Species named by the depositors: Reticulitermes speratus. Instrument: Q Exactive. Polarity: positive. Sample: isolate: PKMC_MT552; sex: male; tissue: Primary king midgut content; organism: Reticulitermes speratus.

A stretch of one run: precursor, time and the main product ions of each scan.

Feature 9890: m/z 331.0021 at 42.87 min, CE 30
59.9815/3 | 61.0169/3 | 85.1027/3 | 98.9848/100 | 112.8966/4 | 145.8392/4
159.0417/16 | 174.9924/5 | 176.9893/9 | 223.0628/5 | 248.8998/7

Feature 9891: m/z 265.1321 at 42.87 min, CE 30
59.0500/5 | 84.9605/100 | 87.0448/6 | 97.0082/34 | 102.9708/19 | 120.9811/5
127.0732/29 | 139.0555/15 | 139.0728/27 | 145.0175/32 | 149.0239/10 | 163.0281/70
164.0317/5 | 181.0385/12 | 181.1020/6 | 205.0753/36 | 223.0859/8 | 265.1333/6

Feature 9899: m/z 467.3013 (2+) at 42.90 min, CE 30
66.3210/7 | 73.0291/16 | 87.0449/11 | 87.0809/6 | 89.0605/100 | 91.5893/19
91.5957/29 | 102.0683/12 | 107.0709/8 | 124.0814/10 | 133.0863/79 | 134.0887/6
146.0939/8 | 149.1177/12 | 177.1123/21 | 236.3652/7 | 439.5633/6 | 507.5185/6

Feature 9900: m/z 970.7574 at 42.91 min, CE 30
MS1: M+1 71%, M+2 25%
81.0707/73 | 83.0860/41 | 109.1019/100 | 125.0971/52 | 135.9975/35 | 219.1760/36
223.2591/41 | 227.1276/44 | 335.2283/39 | 427.0270/43 | 560.3870/42

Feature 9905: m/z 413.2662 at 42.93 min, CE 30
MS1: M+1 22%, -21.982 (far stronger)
58.0808/9 | 122.0242/11 | 183.9128/16 | 208.9569/16 | 210.9735/13 | 226.9665/25
251.0026/64 | 269.0138/100 | 293.1649/10 | 311.0601/73 | 373.1683/11 | 413.2664/13

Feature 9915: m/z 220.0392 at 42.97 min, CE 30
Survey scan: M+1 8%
59.0501/28 | 83.9083/17 | 87.0447/32 | 90.9774/100 | 118.9433/25 | 135.9457/23
136.0405/16 | 136.9536/28 | 153.9562/26 | 198.8692/18 | 205.1593/60

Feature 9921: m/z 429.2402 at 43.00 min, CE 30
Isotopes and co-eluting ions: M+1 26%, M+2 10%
69.9239/46 | 121.8474/50 | 213.1881/51 | 249.1146/59 | 327.0792/100

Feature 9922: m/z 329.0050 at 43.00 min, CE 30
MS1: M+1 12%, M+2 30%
98.9847/100 | 101.1404/1 | 116.9956/1 | 124.0883/1 | 151.0310/1 | 159.0421/16
160.0455/1 | 172.1082/1 | 174.9929/8 | 176.9895/5 | 184.9700/7 | 227.0167/5

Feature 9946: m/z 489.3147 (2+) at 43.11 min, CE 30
72.2702/7 | 75.0925/7 | 87.0444/12 | 89.0607/100 | 91.5895/18 | 91.5954/17
101.6536/8 | 133.0862/88 | 177.1117/38 | 182.2439/8 | 199.0418/7 | 233.1333/8
323.6747/9 | 457.6371/10

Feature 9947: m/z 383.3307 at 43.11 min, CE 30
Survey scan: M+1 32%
71.0860/6 | 81.0705/19 | 106.1400/6 | 111.1173/8 | 156.1102/6 | 184.1709/8
218.8508/6 | 383.3306/100

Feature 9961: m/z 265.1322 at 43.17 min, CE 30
59.0500/5 | 84.9605/100 | 87.0446/6 | 97.0083/28 | 102.9708/19 | 112.8961/4
120.9812/6 | 127.0732/24 | 139.0553/14 | 139.0729/27 | 145.0174/28 | 149.0242/8
163.0282/66 | 181.0389/14 | 181.1016/8 | 205.0750/39 | 223.0856/6 | 265.1330/8

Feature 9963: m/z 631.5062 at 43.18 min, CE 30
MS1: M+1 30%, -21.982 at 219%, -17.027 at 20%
57.9945/19 | 117.9872/18 | 129.0007/17 | 150.1514/20 | 202.0145/19 | 237.7894/19
243.8696/19 | 265.1779/100 | 277.9879/18 | 295.3563/22 | 631.5090/87
